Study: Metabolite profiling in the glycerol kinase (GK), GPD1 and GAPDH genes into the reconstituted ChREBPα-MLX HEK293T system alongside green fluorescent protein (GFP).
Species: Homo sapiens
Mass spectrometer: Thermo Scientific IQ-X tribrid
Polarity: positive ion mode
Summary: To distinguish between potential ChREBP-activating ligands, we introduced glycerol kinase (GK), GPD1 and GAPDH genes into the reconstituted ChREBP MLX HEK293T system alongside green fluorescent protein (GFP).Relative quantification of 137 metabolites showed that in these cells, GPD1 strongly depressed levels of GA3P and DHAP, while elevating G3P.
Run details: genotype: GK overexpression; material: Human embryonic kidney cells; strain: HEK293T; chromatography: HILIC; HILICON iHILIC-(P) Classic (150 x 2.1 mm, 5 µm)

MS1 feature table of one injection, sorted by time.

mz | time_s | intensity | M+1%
395.087 | 570 | 5.1e5 | 13
90.055 | 570 | 4.1e5 | -
172.061 | 570 | 2.2e5 | -
348.071 | 570 | 1.8e5 | 15
82.014 | 570 | 8.2e4 | -
192.050 | 570 | 4.9e4 | -
428.037 | 572 | 2.5e5 | 13
137.059 | 572 | 3.7e4 | -
247.094 | 573 | 3.8e5 | 11
104.103 | 573 | 2.7e5 | -
105.104 | 573 | 2.1e5 | -
287.088 | 573 | 2.0e5 | -
263.088 | 573 | 1.1e5 | -
269.077 | 573 | 9.4e4 | -
323.091 | 573 | 9.2e4 | -
834.064 | 573 | 9.1e4 | -
104.100 | 573 | 8.9e4 | -
812.094 | 573 | 7.5e4 | -
715.966 | 573 | 6.9e4 | -
264.054 | 573 | 6.0e4 | -
104.096 | 573 | 5.8e4 | -
304.025 | 573 | 4.7e4 | -
104.116 | 573 | 4.2e4 | -
347.168 | 573 | 3.5e4 | -
241.082 | 573 | 3.4e4 | -
327.080 | 575 | 2.1e5 | 18
250.051 | 575 | 1.3e5 | -
292.010 | 575 | 7.2e4 | -
158.045 | 575 | 7.2e4 | -
408.162 | 575 | 7.0e4 | -
273.999 | 575 | 4.8e4 | -
182.085 | 575 | 4.5e4 | -
744.083 | 576 | 4.6e5 | 25
90.091 | 576 | 3.1e5 | 5
262.051 | 576 | 1.4e5 | -
340.082 | 576 | 8.0e4 | -
296.499 | 576 | 5.0e4 | 46
266.056 | 576 | 3.8e4 | -
396.141 | 576 | 3.5e4 | -
337.053 | 576 | 3.5e4 | -
854.123 | 578 | 4.7e4 | -
334.036 | 578 | 3.8e4 | -
404.026 | 581 | 5.7e5 | 10
291.083 | 581 | 2.2e5 | -
134.045 | 581 | 2.1e5 | -
645.132 | 581 | 1.3e5 | 24
329.039 | 581 | 6.4e4 | -
288.067 | 581 | 6.2e4 | -
441.982 | 581 | 4.7e4 | -
202.998 | 581 | 3.7e4 | -
323.070 | 581 | 3.6e4 | -
187.000 | 581 | 3.3e4 | -
444.032 | 582 | 4.6e5 | 10
590.090 | 582 | 2.3e5 | 18
112.051 | 582 | 9.4e4 | -
174.887 | 582 | 8.3e4 | -
158.913 | 582 | 5.3e4 | -
306.077 | 584 | 1.2e5 | -
228.087 | 584 | 7.1e4 | -
352.093 | 584 | 4.2e4 | -
259.093 | 585 | 2.9e5 | 11
162.113 | 585 | 2.3e5 | -
133.074 | 585 | 7.0e4 | -
132.082 | 585 | 4.9e4 | -
978.352 | 585 | 3.0e4 | -
132.079 | 587 | 6.6e4 | -
315.059 | 587 | 4.6e4 | -
290.146 | 589 | 1.9e5 | -
262.140 | 589 | 5.4e4 | -
250.082 | 589 | 4.3e4 | -
301.044 | 590 | 1.8e5 | -
285.070 | 590 | 7.5e4 | -
266.056 | 590 | 7.2e4 | -
234.077 | 590 | 5.9e4 | -
408.144 | 590 | 4.5e4 | -
618.200 | 592 | 6.5e5 | -
90.055 | 592 | 6.1e5 | -
823.597 | 592 | 5.4e5 | -
706.514 | 592 | 4.4e5 | -
823.430 | 592 | 4.3e5 | 111
132.102 | 592 | 4.0e5 | -
651.116 | 592 | 3.4e5 | 21
823.931 | 592 | 3.1e5 | -
250.051 | 592 | 3.0e5 | 7
706.657 | 592 | 2.9e5 | -
618.451 | 592 | 2.8e5 | -
156.077 | 592 | 2.7e5 | 6
705.798 | 592 | 2.5e5 | 36
617.699 | 592 | 2.5e5 | 31
635.141 | 592 | 2.1e5 | 15
399.145 | 592 | 1.6e5 | -
287.028 | 592 | 1.6e5 | -
823.263 | 592 | 1.5e5 | 82
988.314 | 592 | 1.5e5 | -
987.914 | 592 | 1.3e5 | 60
309.166 | 592 | 1.3e5 | -
618.576 | 592 | 1.3e5 | -
988.114 | 592 | 1.3e5 | -
230.104 | 592 | 1.1e5 | -
988.716 | 592 | 8.2e4 | -
173.092 | 592 | 7.6e4 | -
231.061 | 592 | 7.1e4 | -
247.167 | 592 | 6.7e4 | -
283.123 | 592 | 6.6e4 | -
355.020 | 592 | 5.4e4 | -
89.071 | 592 | 4.8e4 | -
304.162 | 592 | 4.5e4 | -
271.054 | 592 | 3.9e4 | -
300.672 | 592 | 3.9e4 | -
421.174 | 592 | 3.8e4 | -
346.048 | 592 | 3.8e4 | -
325.213 | 592 | 3.4e4 | -
334.082 | 592 | 3.4e4 | -
988.515 | 593 | 9.8e4 | -
242.657 | 593 | 9.5e4 | -
613.219 | 593 | 6.6e4 | -
242.654 | 593 | 4.6e4 | -
153.288 | 593 | 4.5e4 | -
153.292 | 593 | 3.6e4 | -
327.086 | 593 | 3.5e4 | -
242.661 | 593 | 3.4e4 | -
277.095 | 593 | 3.1e4 | -
258.151 | 595 | 7.4e4 | -
948.712 | 595 | 6.8e4 | -
242.631 | 595 | 6.6e4 | -
140.082 | 595 | 4.7e4 | -
163.098 | 596 | 6.0e4 | -
948.460 | 596 | 3.9e4 | 90
746.099 | 598 | 4.8e5 | 27
144.048 | 598 | 3.6e5 | 7
100.112 | 598 | 3.1e5 | 6
394.129 | 598 | 1.5e5 | -
248.077 | 598 | 8.0e4 | -
131.118 | 598 | 5.2e4 | -
274.041 | 599 | 6.6e5 | 17
380.113 | 599 | 6.3e5 | 12
407.032 | 599 | 5.2e5 | 22
279.687 | 599 | 3.7e5 | 30
215.017 | 599 | 3.2e5 | -
190.108 | 599 | 1.6e5 | -
297.057 | 599 | 1.3e5 | -
194.154 | 599 | 1.2e5 | -
260.186 | 599 | 1.1e5 | -
444.988 | 599 | 1.1e5 | -
226.181 | 599 | 9.7e4 | -
272.008 | 599 | 9.5e4 | -
182.081 | 599 | 8.6e4 | -
467.998 | 599 | 8.1e4 | -
293.987 | 599 | 6.2e4 | -
210.061 | 599 | 6.0e4 | -
139.098 | 599 | 5.9e4 | -
125.038 | 599 | 5.1e4 | -
338.031 | 599 | 5.1e4 | -
489.967 | 599 | 4.7e4 | -
265.129 | 599 | 4.6e4 | -
100.024 | 599 | 4.5e4 | -
268.946 | 599 | 4.5e4 | -
312.981 | 599 | 4.0e4 | -
429.014 | 599 | 3.7e4 | -
124.041 | 599 | 3.5e4 | -
330.992 | 599 | 3.4e4 | -
165.051 | 599 | 3.3e4 | -
106.050 | 599 | 3.1e4 | -
259.022 | 602 | 1.6e5 | -
252.972 | 602 | 5.4e4 | -
277.032 | 602 | 5.2e4 | -
451.150 | 604 | 8.0e4 | -
166.073 | 604 | 6.3e4 | -
710.509 | 604 | 4.5e4 | -
414.101 | 604 | 4.4e4 | -
775.213 | 604 | 3.2e4 | -
698.973 | 606 | 4.8e4 | -
134.118 | 606 | 4.1e4 | -
621.571 | 606 | 3.8e4 | -
709.936 | 607 | 1.4e5 | -
372.036 | 607 | 1.2e5 | -
709.793 | 607 | 1.0e5 | -
310.009 | 607 | 8.6e4 | -
709.650 | 607 | 7.4e4 | 33
828.090 | 607 | 7.1e4 | 50
621.320 | 607 | 5.8e4 | -
828.424 | 607 | 4.7e4 | -
621.446 | 607 | 4.6e4 | -
292.983 | 607 | 3.3e4 | -
547.973 | 609 | 3.3e5 | 26
523.973 | 609 | 2.8e5 | 15
990.915 | 609 | 1.7e5 | 32
710.079 | 609 | 1.4e5 | -
239.139 | 609 | 1.3e5 | -
97.991 | 609 | 1.2e5 | -
522.932 | 609 | 1.1e5 | 16
710.222 | 609 | 9.8e4 | -
968.945 | 609 | 8.7e4 | -
139.018 | 609 | 8.5e4 | -
710.366 | 609 | 7.5e4 | -
928.001 | 609 | 7.3e4 | -
141.051 | 609 | 6.1e4 | -
827.923 | 609 | 6.0e4 | 138
544.902 | 609 | 5.5e4 | -
563.950 | 609 | 4.4e4 | -
